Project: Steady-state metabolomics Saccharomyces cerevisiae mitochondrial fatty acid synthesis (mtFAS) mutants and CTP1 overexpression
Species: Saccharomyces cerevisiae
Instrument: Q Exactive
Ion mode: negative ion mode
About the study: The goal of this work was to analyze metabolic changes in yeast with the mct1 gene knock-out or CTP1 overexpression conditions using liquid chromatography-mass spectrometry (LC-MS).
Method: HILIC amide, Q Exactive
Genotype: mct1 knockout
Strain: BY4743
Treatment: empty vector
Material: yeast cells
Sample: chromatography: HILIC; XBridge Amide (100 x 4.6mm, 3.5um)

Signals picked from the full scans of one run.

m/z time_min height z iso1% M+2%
221.067 8.48 3.4e6 - - -
267.146 8.48 3.2e6 - - -
178.051 8.48 3.1e6 - - -
119.050 8.48 3.1e6 - - -
300.156 8.48 2.5e6 - - -
72.993 8.48 1.7e7 - - -
149.046 8.48 1.6e7 - - -
294.119 8.48 1.2e7 - - -
217.030 8.48 1.0e7 - - -
191.020 8.48 5.9e6 - - -
120.039 8.48 3.8e6 - - -
161.009 8.48 3.0e6 - - -
129.020 8.49 1.5e7 1 7 -
83.025 8.49 2.9e6 - - -
106.041 8.50 4.6e6 - - -
90.010 8.50 3.9e6 - - -
122.036 8.50 3.6e6 - - -
93.010 8.50 3.2e6 - - -
124.016 8.50 3.2e6 - - -
120.021 8.50 2.8e6 - - -
129.020 8.51 1.8e7 - - -
73.029 8.51 1.7e7 - - -
177.041 8.51 1.5e7 - - -
99.009 8.51 1.2e7 - - -
125.025 8.51 1.1e7 - - -
217.030 8.51 1.1e7 - - -
159.030 8.51 1.1e7 1 6 -
175.025 8.51 1.0e7 1 5 -
83.014 8.51 1.0e7 - - -
103.004 8.51 9.4e6 - - -
117.020 8.51 8.5e6 - - -
128.036 8.51 7.8e6 1 7 -
105.020 8.51 7.7e6 - - -
97.030 8.51 6.4e6 - - -
115.004 8.51 6.3e6 - - -
147.030 8.51 6.0e6 - - -
163.025 8.51 6.0e6 - - -
237.062 8.51 5.7e6 - - -
98.025 8.51 5.3e6 - - -
111.009 8.51 4.5e6 - - -
225.062 8.51 4.3e6 - - -
133.014 8.51 4.2e6 - - -
144.038 8.51 4.0e6 - - -
127.004 8.51 3.5e6 - - -
191.056 8.51 3.5e6 - - -
157.014 8.51 2.6e6 - - -
355.088 8.51 8.4e6 - - -
294.098 8.51 7.9e6 - - -
165.040 8.51 7.5e6 - - -
360.130 8.51 7.0e6 - - -
135.030 8.51 6.9e6 - - -
357.104 8.51 6.5e6 - - -
145.014 8.51 6.0e6 - - -
401.075 8.51 5.7e6 1 20 -
223.046 8.51 5.3e6 - - -
222.077 8.51 4.2e6 - - -
353.072 8.51 3.9e6 - - -
253.056 8.51 3.2e6 - - -
267.072 8.51 3.2e6 - - -
235.046 8.51 3.2e6 - - -
249.061 8.51 3.0e6 - - -
369.043 8.51 2.9e6 - - -
171.030 8.51 2.6e6 - - -
173.009 8.51 2.5e6 - - -
484.998 8.51 2.5e6 - - -
337.078 8.51 2.4e6 - - -
217.030 8.52 1.9e7 - - -
193.035 8.52 1.9e7 - - -
220.065 8.52 1.5e7 - - -
310.096 8.52 1.3e7 - - -
188.093 8.52 1.1e7 - - -
278.124 8.52 8.7e6 - - -
244.119 8.52 6.5e6 - - -
335.092 8.52 6.2e6 1 18 -
276.109 8.52 6.1e6 - - -
105.020 8.52 5.8e6 - - -
175.072 8.52 5.5e6 - - -
236.093 8.52 5.1e6 1 17 -
172.098 8.52 4.3e6 - - -
278.981 8.52 4.1e6 - - -
253.130 8.52 4.0e6 - - -
117.929 8.52 3.9e6 - - -
232.119 8.52 3.1e6 - - -
262.075 8.52 2.9e6 - - -
111.020 8.52 2.9e6 - - -
96.960 8.52 2.8e6 - - -
164.072 8.53 1.7e7 - - -
424.031 8.53 8.6e6 - - -
203.083 8.53 5.5e6 - - -
214.108 8.53 5.0e6 - - -
163.040 8.53 3.4e6 - - -
264.087 8.53 2.8e6 - - -
357.089 8.53 2.8e6 - - -
106.041 8.56 4.1e6 - - -
83.014 8.57 6.4e6 - - -
131.040 8.57 2.6e6 - - -
367.105 8.58 1.8e7 - - -
342.119 8.58 1.6e7 1 15 -
252.088 8.58 1.6e7 1 13 -
148.044 8.58 1.5e7 - - -
164.072 8.58 1.3e7 - - -
129.020 8.58 1.1e7 - - -
229.048 8.58 1.0e7 - - -
292.140 8.58 9.7e6 - - -
424.031 8.58 9.1e6 - - -
278.124 8.58 9.0e6 - - -
220.065 8.58 7.7e6 - - -
401.076 8.58 7.3e6 1 13 -
355.088 8.58 6.3e6 - - -
203.083 8.58 5.0e6 - - -
310.096 8.58 4.9e6 - - -
366.109 8.58 4.8e6 - - -
276.109 8.58 4.3e6 - - -
335.092 8.58 4.3e6 - - -
200.093 8.58 3.8e6 - - -
294.098 8.58 3.7e6 - - -
353.072 8.58 3.2e6 - - -
326.124 8.58 3.2e6 - - -
214.109 8.58 3.0e6 - - -
486.999 8.58 3.0e6 - - -
379.172 8.58 2.8e6 - - -
172.098 8.58 2.7e6 - - -
357.104 8.58 9.5e6 - - -
237.062 8.58 4.8e6 - - -
267.072 8.58 3.4e6 - - -
415.183 8.58 3.4e6 - - -
101.000 8.59 2.4e6 - - -
202.109 8.59 1.3e7 - - -
164.072 8.59 1.2e7 - - -
116.929 8.59 9.7e6 - - -
205.083 8.59 7.2e6 - - -
175.025 8.59 7.2e6 - - -
159.030 8.59 6.0e6 - - -
117.075 8.59 5.9e6 - - -
117.020 8.59 5.2e6 - - -
156.067 8.59 5.1e6 - - -
158.082 8.59 4.9e6 - - -
165.041 8.59 4.8e6 - - -
290.088 8.59 3.9e6 - - -
230.103 8.59 3.4e6 - - -
244.119 8.59 3.2e6 - - -
223.046 8.59 3.0e6 - - -
127.004 8.59 2.9e6 - - -
236.093 8.59 2.9e6 - - -
161.057 8.59 2.7e6 - - -
253.131 8.59 2.6e6 - - -
172.098 8.59 2.5e6 - - -
193.035 8.60 1.8e7 - - -
73.029 8.60 1.7e7 - - -
99.009 8.60 1.1e7 - - -
72.993 8.60 1.0e7 - - -
83.014 8.60 9.1e6 - - -
106.041 8.60 8.5e6 - - -
103.004 8.60 6.8e6 - - -
115.004 8.60 5.4e6 - - -
105.020 8.60 5.1e6 - - -
98.025 8.60 4.2e6 - - -
83.025 8.60 4.0e6 - - -
145.014 8.60 3.9e6 - - -
135.030 8.60 3.8e6 - - -
217.030 8.60 2.6e6 - - -
87.009 8.62 1.4e7 - - -
129.020 8.63 1.8e7 - - -
72.993 8.63 1.5e7 - - -
177.041 8.63 1.4e7 - - -
99.009 8.63 1.4e7 - - -
83.014 8.63 1.1e7 1 5 -
97.030 8.63 7.8e6 - - -
105.020 8.63 7.5e6 - - -
115.004 8.63 7.3e6 - - -
102.028 8.63 6.6e6 - - -
117.020 8.63 6.5e6 - - -
141.020 8.63 5.8e6 1 7 -
111.009 8.63 5.1e6 - - -
127.004 8.63 3.8e6 - - -
237.062 8.63 3.2e6 - - -
175.025 8.64 9.8e6 1 6 -
159.030 8.64 7.8e6 - - -
225.062 8.64 5.2e6 - - -
161.009 8.64 4.2e6 - - -
205.083 8.64 1.8e7 - - -
292.140 8.64 1.8e7 - - -
200.093 8.64 1.2e7 - - -
164.072 8.64 1.1e7 - - -
220.065 8.64 9.6e6 - - -
252.088 8.64 9.1e6 1 17 -
342.119 8.64 8.6e6 - - -
424.031 8.64 6.8e6 1 22 -
511.099 8.64 6.7e6 - - -
310.097 8.64 6.5e6 - - -
401.075 8.64 5.6e6 - - -
156.067 8.64 5.3e6 - - -
610.168 8.64 5.1e6 - - -
236.093 8.64 4.4e6 - - -
203.083 8.64 3.4e6 - - -
276.109 8.64 2.9e6 - - -
172.098 8.64 2.8e6 - - -
254.067 8.64 2.6e6 - - -
360.130 8.64 2.5e6 - - -
335.092 8.64 2.4e6 - - -
148.044 8.65 1.9e7 - - -
217.030 8.65 1.4e7 - - -
158.082 8.65 1.3e7 - - -
161.057 8.65 5.6e6 - - -
260.114 8.65 5.5e6 - - -
90.010 8.65 3.9e6 - - -
83.025 8.65 2.9e6 - - -
106.041 8.65 2.5e6 - - -
83.014 8.66 1.1e7 - - -
115.040 8.66 5.0e6 - - -
98.025 8.66 3.9e6 - - -
174.077 8.68 1.3e7 1 9 -
511.099 8.68 7.3e6 - - -
156.067 8.68 6.5e6 - - -
401.076 8.68 4.5e6 - - -
161.057 8.68 2.5e6 - - -
230.103 8.69 1.9e7 - - -
148.044 8.69 1.6e7 - - -
218.103 8.69 1.5e7 - - -
158.082 8.69 1.4e7 - - -
164.072 8.69 1.1e7 1 10 -
342.119 8.69 1.0e7 1 15 -
252.088 8.69 9.6e6 - - -
310.096 8.69 9.1e6 1 10 -
220.065 8.69 8.9e6 - - -
260.114 8.69 7.6e6 1 11 -
424.031 8.69 6.4e6 - - -
278.981 8.69 6.2e6 - - -
244.119 8.69 5.3e6 1 14 -
212.093 8.69 5.0e6 - - -
254.067 8.69 4.7e6 - - -
216.036 8.69 4.1e6 - - -
203.083 8.69 3.7e6 - - -
259.130 8.69 3.6e6 - - -
172.098 8.69 3.3e6 - - -
486.999 8.69 2.8e6 - - -
227.104 8.69 2.8e6 - - -
610.168 8.69 6.7e6 - - -
255.054 8.69 6.1e6 - - -
241.012 8.69 4.7e6 - - -
326.124 8.69 3.7e6 - - -
357.089 8.69 2.6e6 - - -
175.025 8.70 1.1e7 - - -
253.056 8.70 2.6e6 - - -
95.014 8.70 1.7e7 - - -
279.128 8.70 1.6e7 - - -
72.993 8.70 1.2e7 - - -
217.030 8.70 1.2e7 - - -
75.009 8.70 1.0e7 - - -
103.004 8.70 8.2e6 - - -
83.014 8.70 7.5e6 1 9 -
115.004 8.70 6.4e6 - - -
163.025 8.70 6.2e6 - - -
105.020 8.70 5.7e6 - - -
191.020 8.70 5.5e6 - - -
225.062 8.70 4.6e6 - - -
203.112 8.70 2.5e6 - - -
86.033 8.70 2.4e6 - - -
96.960 8.70 2.4e6 - - -
234.062 8.71 2.9e6 - - -
610.168 8.72 9.0e6 1 29 -
614.174 8.72 3.9e6 - - -
624.183 8.72 3.2e6 - - -
90.010 8.72 3.9e6 - - -
122.036 8.72 3.0e6 - - -
207.051 8.72 8.7e6 1 8 -
511.099 8.72 8.5e6 - - -
100.017 8.72 3.5e6 - - -
85.004 8.72 3.2e6 - - -
99.046 8.72 2.8e6 - - -
133.051 8.73 6.3e6 - - -
112.041 8.74 3.6e6 - - -
217.030 8.74 1.8e7 - - -
158.082 8.74 1.7e7 - - -
164.072 8.74 1.4e7 - - -
72.993 8.74 1.3e7 - - -
149.046 8.74 1.2e7 - - -
175.025 8.74 1.0e7 - - -
103.004 8.74 9.0e6 - - -
101.027 8.74 7.6e6 - - -
163.025 8.74 7.3e6 - - -
128.036 8.74 7.0e6 - - -
180.060 8.74 6.7e6 - - -
165.040 8.74 6.7e6 - - -
191.020 8.74 6.7e6 - - -
105.020 8.74 6.6e6 - - -
135.030 8.74 6.5e6 - - -
115.004 8.74 6.5e6 - - -
147.030 8.74 5.8e6 - - -
141.020 8.74 5.0e6 - - -
98.025 8.74 4.6e6 - - -
223.046 8.74 4.1e6 - - -
133.014 8.74 3.7e6 - - -
172.098 8.74 3.2e6 - - -
113.036 8.74 2.9e6 - - -
173.009 8.74 2.9e6 - - -
222.062 8.74 2.8e6 - - -
111.020 8.74 2.8e6 - - -
157.014 8.74 2.7e6 - - -
114.020 8.74 2.4e6 - - -
158.082 8.76 6.9e6 - - -
145.014 8.79 1.4e7 - - -
72.993 8.79 1.1e7 - - -
99.009 8.79 1.1e7 - - -
83.014 8.79 9.4e6 1 5 -
89.027 8.79 8.5e6 - - -
103.004 8.79 8.4e6 - - -
158.082 8.79 8.1e6 - - -
164.072 8.79 7.4e6 - - -
175.025 8.79 7.1e6 - - -
128.036 8.79 7.1e6 - - -
117.020 8.79 6.3e6 - - -
165.040 8.79 6.0e6 - - -
180.060 8.79 5.9e6 1 18 -
115.004 8.79 5.7e6 - - -
141.020 8.79 5.2e6 - - -
135.030 8.79 5.0e6 - - -
105.020 8.79 4.7e6 - - -
112.041 8.79 4.0e6 - - -
111.009 8.79 4.0e6 - - -
98.025 8.79 3.5e6 - - -
127.004 8.79 3.5e6 - - -
111.020 8.79 3.4e6 - - -
225.062 8.79 3.2e6 - - -
179.062 8.79 3.0e6 - - -
114.020 8.79 3.0e6 - - -
238.093 8.79 2.5e6 - - -
223.046 8.79 2.5e6 - - -
215.033 8.81 1.2e7 - - -
83.014 8.81 5.0e6 - - -
217.030 8.81 4.1e6 - - -
426.108 8.82 1.6e7 - - -
424.146 8.82 1.1e7 - - -
367.105 8.82 1.0e7 - - -
202.109 8.82 8.8e6 - - -
292.140 8.82 7.9e6 1 17 -
158.082 8.82 6.8e6 1 9 -
342.119 8.82 4.8e6 - - -
246.109 8.82 4.3e6 - - -
232.094 8.82 3.7e6 - - -
260.114 8.82 3.2e6 - - -
366.109 8.82 2.6e6 - - -
360.130 8.82 2.4e6 - - -
193.035 8.83 6.2e6 - - -
145.014 8.83 3.8e6 - - -
98.025 8.83 3.3e6 - - -
113.036 8.83 3.1e6 - - -
103.004 8.83 2.6e6 - - -
290.088 8.83 1.5e7 - - -
164.072 8.83 1.2e7 - - -
148.044 8.83 1.1e7 - - -
200.057 8.83 1.1e7 - - -
128.036 8.83 1.0e7 - - -
97.030 8.83 6.8e6 1 6 -
158.082 8.83 6.7e6 - - -
165.041 8.83 3.3e6 - - -
146.083 8.83 3.0e6 - - -
109.041 8.84 6.3e6 - - -
107.037 8.84 6.0e6 - - -
132.057 8.84 5.5e6 - - -
91.030 8.84 5.2e6 - - -
145.052 8.84 4.0e6 - - -
148.052 8.84 3.9e6 - - -
134.036 8.84 3.8e6 - - -
122.036 8.84 3.5e6 - - -
120.057 8.84 3.5e6 - - -
124.052 8.84 3.4e6 - - -
171.068 8.84 2.9e6 - - -
157.052 8.84 2.6e6 - - -
121.052 8.84 2.6e6 - - -
107.025 8.84 2.4e6 - - -
90.010 8.86 3.8e6 - - -
215.033 8.86 1.9e7 - - -
131.046 8.86 1.6e7 - - -
95.014 8.86 9.2e6 - - -
193.035 8.86 7.8e6 - - -
217.030 8.86 6.6e6 - - -
145.014 8.86 5.2e6 - - -
115.004 8.86 5.1e6 - - -
113.036 8.86 3.8e6 - - -
103.004 8.86 3.4e6 - - -
112.041 8.86 3.1e6 - - -
111.020 8.86 3.1e6 - - -
191.020 8.86 2.7e6 - - -
114.020 8.86 2.4e6 - - -
164.072 8.87 1.3e7 - - -
128.036 8.87 9.5e6 1 6 -
158.082 8.87 6.9e6 - - -
165.040 8.87 4.9e6 - - -
172.098 8.87 2.6e6 - - -
83.014 8.87 4.3e6 - - -
106.041 8.89 6.8e6 - - -
90.010 8.89 3.0e6 - - -
180.067 8.89 1.1e7 - - -
128.036 8.89 9.7e6 - - -
215.033 8.89 5.9e6 - - -
158.082 8.89 4.1e6 - - -
113.036 8.89 2.9e6 - - -
193.035 8.89 2.9e6 - - -
131.046 8.91 1.2e7 - - -
